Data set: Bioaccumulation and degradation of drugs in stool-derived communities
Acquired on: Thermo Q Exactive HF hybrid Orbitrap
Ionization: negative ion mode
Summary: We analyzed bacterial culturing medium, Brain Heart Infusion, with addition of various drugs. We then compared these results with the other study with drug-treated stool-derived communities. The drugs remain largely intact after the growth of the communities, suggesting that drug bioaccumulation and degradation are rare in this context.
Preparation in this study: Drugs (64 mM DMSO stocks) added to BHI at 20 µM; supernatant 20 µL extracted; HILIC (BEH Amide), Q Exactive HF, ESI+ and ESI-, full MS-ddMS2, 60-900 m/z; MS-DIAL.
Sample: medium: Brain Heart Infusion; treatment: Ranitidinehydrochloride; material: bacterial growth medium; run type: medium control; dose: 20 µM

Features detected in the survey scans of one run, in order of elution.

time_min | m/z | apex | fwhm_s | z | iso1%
0.34 | 100.933 | 1.1e6 | 5 | - | -
0.34 | 144.923 | 6.9e5 | 3 | - | -
0.34 | 299.919 | 6.8e5 | 1 | 1 | 12
0.34 | 187.941 | 6.8e5 | 3 | - | -
0.34 | 121.029 | 3.5e5 | 6 | 1 | 8
0.34 | 163.897 | 3.5e5 | 1 | - | -
0.34 | 232.931 | 3.2e5 | 3 | 1 | 20
0.34 | 362.876 | 2.9e5 | 3 | 1 | 33
0.34 | 129.936 | 2.4e5 | 2 | - | -
0.34 | 150.941 | 2.4e5 | 1 | - | -
0.34 | 218.929 | 2.3e5 | 1 | - | -
0.34 | 265.851 | 2.1e5 | 1 | - | -
0.34 | 116.920 | 1.9e5 | 2 | - | -
0.34 | 221.903 | 1.9e5 | 3 | - | -
0.34 | 146.965 | 1.8e5 | 2 | - | -
0.34 | 229.937 | 1.8e5 | 2 | - | -
0.34 | 140.912 | 1.7e5 | 1 | - | -
0.34 | 119.907 | 1.5e5 | 1 | - | -
0.34 | 207.931 | 1.3e5 | 2 | - | -
0.34 | 231.033 | 3.0e5 | 2 | - | -
0.34 | 282.959 | 2.4e5 | 3 | - | -
0.34 | 215.033 | 1.7e5 | 3 | - | -
0.35 | 217.017 | 1.5e6 | 2 | - | -
0.35 | 203.002 | 6.2e5 | 2 | 1 | 10
0.35 | 258.916 | 3.5e5 | 8 | - | -
0.35 | 257.035 | 2.8e5 | 2 | - | -
0.35 | 240.911 | 2.5e5 | 4 | - | -
0.35 | 326.904 | 1.4e5 | 4 | - | -
0.36 | 180.899 | 2.9e5 | 3 | - | -
0.36 | 135.970 | 2.6e5 | 3 | - | -
0.36 | 188.986 | 2.5e5 | 3 | - | -
0.37 | 180.030 | 3.4e5 | 2 | - | -
0.37 | 180.973 | 1.6e5 | 3 | - | -
0.37 | 102.956 | 1.3e5 | 4 | - | -
0.38 | 220.147 | 3.9e5 | 2 | - | -
0.38 | 233.155 | 2.8e5 | 4 | 1 | 16
0.38 | 96.959 | 2.2e5 | 13 | - | -
0.38 | 365.216 | 2.2e5 | 2 | - | -
0.38 | 381.211 | 1.9e5 | 2 | - | -
0.39 | 239.129 | 3.5e5 | 2 | - | -
0.40 | 403.307 | 1.2e6 | 2 | 1 | 22
0.40 | 547.017 | 6.8e5 | 2 | - | -
0.40 | 365.247 | 6.2e5 | 2 | 1 | 21
0.40 | 387.115 | 5.0e5 | 7 | 1 | 15
0.40 | 173.104 | 4.3e5 | 9 | - | -
0.40 | 179.056 | 3.8e5 | 22 | - | -
0.40 | 545.019 | 3.5e5 | 2 | - | -
0.40 | 549.015 | 3.1e5 | 2 | - | -
0.40 | 265.148 | 2.9e5 | 2 | - | -
0.40 | 498.230 | 1.8e5 | 2 | - | -
0.40 | 375.275 | 1.1e6 | 2 | 1 | 20
0.40 | 118.050 | 5.5e5 | 21 | - | -
0.40 | 104.034 | 4.5e5 | 12 | - | -
0.40 | 141.045 | 4.2e5 | 2 | - | -
0.40 | 186.056 | 3.5e5 | 2 | - | -
0.40 | 196.007 | 3.2e5 | 2 | - | -
0.40 | 260.060 | 2.5e5 | 2 | - | -
0.40 | 128.959 | 1.7e5 | 6 | - | -
0.41 | 242.119 | 8.8e5 | 1 | - | -
0.41 | 194.118 | 6.7e5 | 1 | - | -
0.41 | 228.103 | 5.8e5 | 2 | - | -
0.41 | 118.029 | 4.7e5 | 2 | - | -
0.41 | 309.171 | 4.5e5 | 2 | - | -
0.41 | 253.145 | 2.6e5 | 2 | - | -
0.41 | 323.014 | 1.8e5 | 5 | - | -
0.41 | 202.051 | 1.6e5 | 3 | - | -
0.42 | 180.066 | 1.4e6 | 2 | - | -
0.42 | 141.001 | 1.3e6 | 2 | - | -
0.42 | 214.087 | 7.4e5 | 1 | - | -
0.42 | 293.176 | 7.4e5 | 2 | - | -
0.42 | 135.044 | 7.0e5 | 1 | - | -
0.42 | 276.124 | 6.7e5 | 1 | - | -
0.42 | 198.150 | 5.9e5 | 2 | - | -
0.42 | 184.134 | 5.7e5 | 1 | - | -
0.42 | 273.017 | 4.2e5 | 4 | - | -
0.42 | 367.231 | 4.1e5 | 2 | - | -
0.42 | 260.096 | 3.6e5 | 2 | - | -
0.42 | 199.108 | 3.2e5 | 5 | - | -
0.42 | 341.208 | 3.0e5 | 2 | - | -
0.42 | 319.039 | 2.5e5 | 3 | - | -
0.42 | 305.023 | 2.4e5 | 4 | - | -
0.42 | 287.033 | 2.3e5 | 3 | - | -
0.42 | 206.082 | 1.9e5 | 2 | - | -
0.42 | 240.124 | 1.8e5 | 10 | - | -
0.42 | 301.048 | 1.6e5 | 2 | - | -
0.42 | 253.011 | 1.4e5 | 3 | - | -
0.42 | 355.020 | 1.3e5 | 19 | - | -
0.42 | 144.991 | 1.5e6 | 2 | - | -
0.42 | 164.035 | 1.2e6 | 3 | - | -
0.42 | 123.008 | 1.1e6 | 2 | - | -
0.42 | 186.040 | 1.0e6 | 2 | - | -
0.42 | 181.050 | 9.8e5 | 2 | - | -
0.42 | 174.056 | 9.2e5 | 2 | - | -
0.42 | 277.184 | 9.2e5 | 2 | 1 | 11
0.42 | 79.956 | 8.7e5 | 2 | - | -
0.42 | 176.998 | 8.3e5 | 2 | - | -
0.42 | 226.018 | 8.1e5 | 2 | - | -
0.42 | 209.004 | 7.5e5 | 2 | - | -
0.42 | 223.020 | 7.4e5 | 2 | - | -
0.42 | 172.080 | 7.3e5 | 2 | - | -
0.42 | 191.013 | 7.2e5 | 2 | - | -
0.42 | 215.038 | 7.1e5 | 1 | - | -
0.42 | 153.019 | 6.9e5 | 3 | - | -
0.42 | 241.010 | 6.8e5 | 3 | - | -
0.42 | 428.186 | 6.8e5 | 2 | - | -
0.42 | 214.108 | 6.7e5 | 2 | - | -
0.42 | 224.935 | 6.5e5 | 1 | - | -
0.42 | 291.200 | 6.4e5 | 2 | - | -
0.42 | 299.161 | 6.1e5 | 2 | - | -
0.42 | 201.022 | 6.1e5 | 2 | - | -
0.42 | 313.177 | 5.7e5 | 2 | - | -
0.42 | 249.153 | 5.3e5 | 2 | - | -
0.42 | 92.995 | 5.3e5 | 2 | - | -
0.42 | 459.280 | 4.8e5 | 2 | - | -
0.42 | 128.996 | 4.8e5 | 2 | - | -
0.42 | 205.029 | 4.7e5 | 2 | - | -
0.42 | 179.035 | 4.6e5 | 3 | - | -
0.42 | 354.240 | 4.5e5 | 2 | - | -
0.42 | 109.029 | 4.3e5 | 2 | - | -
0.42 | 255.026 | 4.3e5 | 2 | - | -
0.42 | 249.985 | 4.1e5 | 2 | - | -
0.42 | 262.145 | 3.6e5 | 2 | - | -
0.42 | 214.145 | 3.5e5 | 2 | - | -
0.42 | 305.216 | 3.5e5 | 3 | - | -
0.42 | 173.093 | 3.3e5 | 2 | - | -
0.42 | 239.015 | 3.3e5 | 2 | - | -
0.42 | 132.029 | 3.0e5 | 12 | - | -
0.42 | 141.016 | 3.0e5 | 2 | - | -
0.42 | 311.169 | 2.7e5 | 3 | - | -
0.42 | 259.001 | 2.7e5 | 4 | - | -
0.42 | 237.035 | 2.6e5 | 2 | - | -
0.42 | 248.960 | 2.5e5 | 2 | - | -
0.42 | 251.014 | 2.5e5 | 2 | - | -
0.42 | 315.027 | 2.5e5 | 3 | - | -
0.42 | 219.008 | 2.4e5 | 2 | - | -
0.42 | 207.008 | 2.4e5 | 2 | - | -
0.42 | 283.021 | 2.3e5 | 3 | - | -
0.42 | 173.023 | 2.2e5 | 2 | - | -
0.42 | 331.023 | 2.2e5 | 2 | - | -
0.42 | 257.006 | 2.2e5 | 3 | - | -
0.42 | 349.013 | 2.2e5 | 2 | - | -
0.42 | 301.012 | 2.1e5 | 4 | - | -
0.42 | 281.026 | 2.1e5 | 2 | - | -
0.42 | 192.066 | 2.1e5 | 2 | - | -
0.42 | 221.024 | 2.0e5 | 2 | - | -
0.42 | 204.993 | 2.0e5 | 2 | - | -
0.42 | 269.006 | 1.9e5 | 3 | - | -
0.42 | 175.002 | 1.9e5 | 2 | - | -
0.42 | 285.146 | 1.9e5 | 2 | - | -
0.42 | 313.032 | 1.9e5 | 2 | - | -
0.42 | 236.999 | 1.9e5 | 2 | - | -
0.42 | 319.231 | 1.9e5 | 2 | - | -
0.42 | 271.022 | 1.9e5 | 4 | - | -
0.42 | 395.035 | 1.9e5 | 2 | - | -
0.42 | 363.029 | 1.9e5 | 2 | - | -
0.42 | 333.018 | 1.8e5 | 5 | - | -
0.42 | 265.031 | 1.7e5 | 2 | - | -
0.42 | 259.192 | 1.7e5 | 2 | - | -
0.42 | 182.007 | 1.7e5 | 2 | - | -
0.42 | 317.006 | 1.7e5 | 2 | - | -
0.42 | 179.082 | 1.6e5 | 2 | - | -
0.42 | 319.002 | 1.6e5 | 3 | - | -
0.42 | 200.998 | 1.6e5 | 3 | - | -
0.42 | 235.003 | 1.6e5 | 3 | - | -
0.42 | 427.041 | 1.5e5 | 2 | - | -
0.42 | 381.019 | 1.5e5 | 3 | - | -
0.42 | 109.010 | 1.5e5 | 2 | - | -
0.42 | 135.006 | 1.5e5 | 3 | - | -
0.42 | 345.038 | 1.5e5 | 2 | - | -
0.42 | 152.996 | 1.5e5 | 3 | - | -
0.42 | 347.034 | 1.4e5 | 3 | - | -
0.42 | 337.012 | 1.4e5 | 3 | - | -
0.42 | 365.024 | 1.4e5 | 4 | - | -
0.42 | 325.185 | 1.4e5 | 4 | - | -
0.42 | 335.034 | 1.4e5 | 5 | - | -
0.42 | 253.030 | 1.3e5 | 2 | - | -
0.42 | 111.006 | 1.3e5 | 5 | - | -
0.42 | 297.037 | 1.3e5 | 3 | - | -
0.42 | 386.173 | 1.3e5 | 2 | - | -
0.43 | 191.019 | 9.2e5 | 2 | - | -
0.43 | 153.022 | 8.1e5 | 2 | - | -
0.43 | 137.024 | 7.3e5 | 2 | - | -
0.43 | 135.970 | 6.4e5 | 7 | - | -
0.43 | 217.018 | 6.3e5 | 2 | - | -
0.43 | 102.948 | 5.8e5 | 9 | - | -
0.43 | 172.991 | 5.3e5 | 2 | - | -
0.43 | 235.926 | 5.1e5 | 2 | - | -
0.43 | 336.859 | 4.6e5 | 2 | - | -
0.43 | 171.004 | 4.3e5 | 2 | - | -
0.43 | 159.924 | 3.5e5 | 2 | - | -
0.43 | 266.964 | 3.4e5 | 2 | - | -
0.43 | 230.946 | 3.3e5 | 2 | - | -
0.43 | 329.234 | 3.3e5 | 3 | - | -
0.43 | 239.997 | 3.3e5 | 2 | - | -
0.43 | 165.019 | 3.2e5 | 3 | - | -
0.43 | 230.013 | 3.1e5 | 2 | - | -
0.43 | 299.919 | 2.8e5 | 3 | - | -
0.43 | 212.002 | 2.8e5 | 2 | - | -
0.43 | 179.002 | 2.5e5 | 2 | - | -
0.43 | 188.071 | 2.5e5 | 3 | - | -
